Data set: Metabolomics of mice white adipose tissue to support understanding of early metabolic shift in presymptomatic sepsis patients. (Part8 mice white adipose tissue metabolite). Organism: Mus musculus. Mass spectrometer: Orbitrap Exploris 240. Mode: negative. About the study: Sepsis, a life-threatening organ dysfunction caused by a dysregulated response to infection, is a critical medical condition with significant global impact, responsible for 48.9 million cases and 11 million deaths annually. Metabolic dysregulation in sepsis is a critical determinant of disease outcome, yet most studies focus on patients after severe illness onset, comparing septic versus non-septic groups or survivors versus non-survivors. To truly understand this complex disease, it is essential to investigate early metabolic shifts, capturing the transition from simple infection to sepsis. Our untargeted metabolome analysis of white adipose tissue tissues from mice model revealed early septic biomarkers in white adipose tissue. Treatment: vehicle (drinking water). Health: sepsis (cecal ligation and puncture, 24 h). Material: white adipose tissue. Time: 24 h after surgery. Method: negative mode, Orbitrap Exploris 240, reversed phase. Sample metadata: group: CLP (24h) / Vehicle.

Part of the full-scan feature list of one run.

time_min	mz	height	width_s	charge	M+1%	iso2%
8.68	303.913	1.4e5	60	-	-	-
8.68	183.856	6.3e4	8	-	-	-
8.68	388.155	5.1e4	3	-	-	-
8.68	127.942	4.9e4	59	-	-	-
8.68	83.931	4.2e4	10	-	-	-
8.68	306.908	3.5e4	6	-	-	-
8.68	285.853	3.5e4	9	-	-	-
8.68	538.801	3.4e4	10	-	-	-
8.69	458.161	8.8e4	3	-	-	-
8.69	448.132	7.0e4	3	-	-	-
8.69	325.833	6.6e4	47	-	-	-
8.69	172.894	5.0e4	14	-	-	-
8.69	660.824	4.1e4	20	-	-	-
8.69	744.784	3.4e4	9	-	-	-
8.71	440.886	7.8e4	63	-	-	-
8.71	216.883	6.4e4	14	-	-	-
8.71	206.855	5.2e4	42	-	-	-
8.71	598.854	4.9e4	75	-	-	-
8.71	489.825	4.7e4	46	-	-	-
8.72	183.848	2.0e5	65	-	-	-
8.72	174.908	9.5e4	61	-	-	-
8.72	191.932	5.4e4	20	-	-	-
8.72	165.933	5.0e4	57	-	-	-
8.72	342.854	3.9e4	28	-	-	-
8.73	349.836	1.9e5	56	-	-	-
8.73	219.845	5.1e4	65	-	-	-
8.73	604.792	4.3e4	53	-	-	-
8.73	508.874	4.3e4	68	-	-	-
8.73	263.866	3.3e4	10	-	-	-
8.74	242.944	1.8e5	69	-	-	-
8.74	180.906	8.7e4	23	-	-	-
8.74	592.837	7.1e4	67	-	-	-
8.74	439.888	6.2e4	34	-	-	-
8.74	446.906	5.8e4	59	-	-	-
8.74	672.781	4.0e4	11	-	-	-
8.74	302.874	3.4e4	11	-	-	-
8.75	443.831	1.2e5	73	-	-	-
8.75	223.901	9.9e4	22	-	-	-
8.75	170.910	7.6e4	57	-	-	-
8.75	536.805	6.3e4	39	-	-	-
8.75	511.829	4.5e4	5	-	-	-
8.75	295.882	4.4e4	46	-	-	-
8.75	392.894	3.4e4	13	-	-	-
8.76	207.976	5.9e4	45	-	-	-
8.76	292.869	5.6e4	52	-	-	-
8.76	398.887	3.2e4	9	-	-	-
8.76	87.925	3.1e4	7	-	-	-
8.77	388.155	1.8e5	3	-	-	-
8.77	297.925	4.4e4	40	-	-	-
8.77	346.864	4.3e4	13	-	-	-
8.78	92.920	1.0e5	12	-	-	-
8.78	145.941	8.9e4	67	-	-	-
8.78	390.873	3.5e4	7	-	-	-
8.79	527.275	2.0e5	5	-	-	-
8.79	615.268	2.0e5	6	-	-	-
8.79	692.204	9.5e4	6	-	-	-
8.79	611.155	8.7e4	4	-	-	-
8.79	755.181	8.2e4	5	-	-	-
8.79	298.156	4.1e4	7	-	-	-
8.80	565.239	2.1e5	5	1	41	-
8.80	647.205	1.6e5	5	-	-	-
8.80	376.891	1.4e5	6	-	-	-
8.80	572.147	1.2e5	4	-	-	-
8.80	390.906	1.1e5	9	-	-	-
8.80	793.136	1.1e5	5	-	-	-
8.80	669.162	1.0e5	4	-	-	-
8.80	146.966	1.0e5	9	-	-	-
8.80	455.313	9.6e4	4	-	-	-
8.80	102.934	9.5e4	10	-	-	-
8.80	495.267	9.3e4	3	-	-	-
8.80	737.148	9.1e4	3	-	-	-
8.80	518.309	9.1e4	3	-	-	-
8.80	530.204	6.9e4	4	-	-	-
8.80	633.227	6.4e4	5	-	-	-
8.80	337.205	5.7e4	4	-	-	-
8.80	671.219	5.1e4	4	-	-	-
8.81	110.976	2.1e5	4	-	-	-
8.81	557.196	2.0e5	4	-	-	-
8.81	339.200	2.0e5	6	-	-	-
8.81	703.167	1.9e5	5	-	-	-
8.81	751.513	1.6e5	3	-	-	-
8.81	560.183	1.5e5	5	-	-	-
8.81	157.931	1.3e5	6	-	-	-
8.81	677.461	1.2e5	3	-	-	-
8.81	494.229	1.2e5	5	-	-	-
8.81	556.200	1.2e5	5	-	-	-
8.81	906.541	1.2e5	3	-	-	-
8.81	833.540	1.1e5	3	-	-	-
8.81	509.236	1.1e5	3	-	-	-
8.81	203.074	1.1e5	4	-	-	-
8.81	229.937	1.0e5	7	-	-	-
8.81	185.947	1.0e5	7	-	-	-
8.81	945.523	1.0e5	4	-	-	-
8.81	102.828	9.7e4	3	-	-	-
8.81	629.220	9.2e4	5	-	-	-
8.81	353.200	9.2e4	3	-	-	-
8.81	509.204	9.0e4	3	-	-	-
8.81	935.510	8.8e4	3	-	-	-
8.81	293.179	8.8e4	4	-	-	-
8.81	569.306	8.4e4	5	-	-	-
8.81	217.952	8.1e4	7	-	-	-
8.81	574.145	8.0e4	5	-	-	-
8.81	175.942	8.0e4	7	-	-	-
8.81	248.922	7.7e4	5	-	-	-
8.81	647.132	7.5e4	5	-	-	-
8.81	442.166	6.5e4	5	-	-	-
8.82	188.942	1.9e5	7	-	-	-
8.82	620.222	1.7e5	5	1	44	-
8.82	715.200	1.5e5	5	-	-	-
8.82	561.232	1.2e5	5	-	-	-
8.82	554.195	1.2e5	5	-	-	-
8.82	555.196	1.0e5	5	-	-	-
8.82	574.226	1.0e5	3	-	-	-
8.82	677.239	9.6e4	5	-	-	-
8.82	186.934	7.5e4	7	-	-	-
8.82	142.944	7.2e4	7	-	-	-
8.82	186.114	6.9e4	5	-	-	-
8.82	705.169	6.2e4	5	-	-	-
8.82	564.196	5.9e4	5	-	-	-
8.82	187.098	5.7e4	9	-	-	-
8.84	624.215	2.0e5	6	-	-	-
8.84	761.199	1.6e5	3	-	-	-
8.84	551.198	1.2e5	5	-	-	-
8.84	455.188	1.2e5	5	-	-	-
8.84	687.193	1.2e5	5	-	-	-
8.84	615.194	1.1e5	5	-	-	-
8.85	255.929	1.6e5	7	-	-	-
8.85	393.249	1.2e5	3	-	-	-
8.85	561.175	9.3e4	5	-	-	-
8.86	569.206	1.7e5	3	-	-	-
8.86	394.152	1.5e5	3	-	-	-
8.86	446.161	1.4e5	3	-	-	-
8.86	384.161	1.3e5	5	-	-	-
8.86	377.162	1.1e5	3	-	-	-
8.86	412.192	9.3e4	6	-	-	-
8.86	133.905	6.3e4	5	-	-	-
8.87	436.132	1.2e5	3	-	-	-
8.87	445.149	1.0e5	3	-	-	-
8.87	102.934	9.5e4	16	-	-	-
8.87	141.936	5.1e4	14	-	-	-
8.87	164.895	3.2e4	11	-	-	-
8.88	104.929	4.1e4	46	-	-	-
8.88	384.874	3.1e4	3	-	-	-
8.89	163.978	4.1e4	13	-	-	-
8.89	306.908	3.8e4	6	-	-	-
8.89	619.767	3.6e4	5	-	-	-
8.90	209.919	4.6e4	5	-	-	-
8.90	793.691	3.5e4	16	-	-	-
8.91	318.798	4.5e4	30	-	-	-
8.91	121.923	3.3e4	11	-	-	-
8.92	219.949	8.2e4	9	-	-	-
8.92	200.859	7.8e4	7	-	-	-
8.92	83.931	5.9e4	11	-	-	-
8.92	121.904	4.7e4	11	-	-	-
8.92	398.887	4.0e4	8	-	-	-
8.92	174.926	4.0e4	5	-	-	-
8.94	511.962	6.7e4	3	-	-	-
8.95	544.998	1.9e5	4	-	-	-
8.95	530.025	1.2e5	3	-	-	-
8.95	600.008	9.3e4	3	-	-	-
8.95	462.878	9.3e4	11	-	-	-
8.95	199.887	5.3e4	13	-	-	-
8.95	518.041	5.0e4	3	-	-	-
8.95	464.803	3.8e4	8	-	-	-
8.95	343.893	3.8e4	28	-	-	-
8.96	593.075	6.2e4	6	-	-	-
8.96	250.884	4.9e4	22	-	-	-
8.96	394.817	3.5e4	12	-	-	-
8.97	457.099	1.3e5	6	1	25	-
8.97	396.146	1.0e5	7	-	-	-
8.97	525.087	8.9e4	7	-	-	-
8.97	661.062	7.5e4	7	-	-	-
8.97	178.904	3.8e4	9	-	-	-
8.97	739.005	3.6e4	4	-	-	-
8.97	158.893	3.3e4	9	-	-	-
8.97	265.877	3.1e4	10	-	-	-
8.98	447.144	1.2e5	7	-	-	-
8.98	515.131	5.0e4	9	-	-	-
8.98	87.925	3.8e4	20	-	-	-
8.98	426.829	3.5e4	12	-	-	-
8.98	603.030	3.3e4	4	-	-	-
8.98	233.890	3.3e4	11	-	-	-
8.99	190.934	5.6e4	12	-	-	-
8.99	171.886	3.8e4	9	-	-	-
8.99	165.844	3.6e4	9	-	-	-
8.99	355.849	3.4e4	12	-	-	-
8.99	227.902	3.4e4	12	-	-	-
8.99	181.908	3.3e4	5	-	-	-
8.99	426.103	3.2e4	5	-	-	-
8.99	124.891	3.1e4	5	-	-	-
9.00	126.874	3.6e4	10	-	-	-
9.00	671.017	3.3e4	5	-	-	-
9.00	159.008	3.2e4	7	-	-	-
9.01	314.168	4.8e4	5	-	-	-
9.01	263.866	3.5e4	5	-	-	-
9.03	308.864	4.5e4	24	-	-	-
9.03	257.920	3.9e4	12	-	-	-
9.03	517.780	3.4e4	7	-	-	-
9.04	251.938	3.3e4	5	-	-	-
9.06	418.130	1.6e5	3	-	-	-
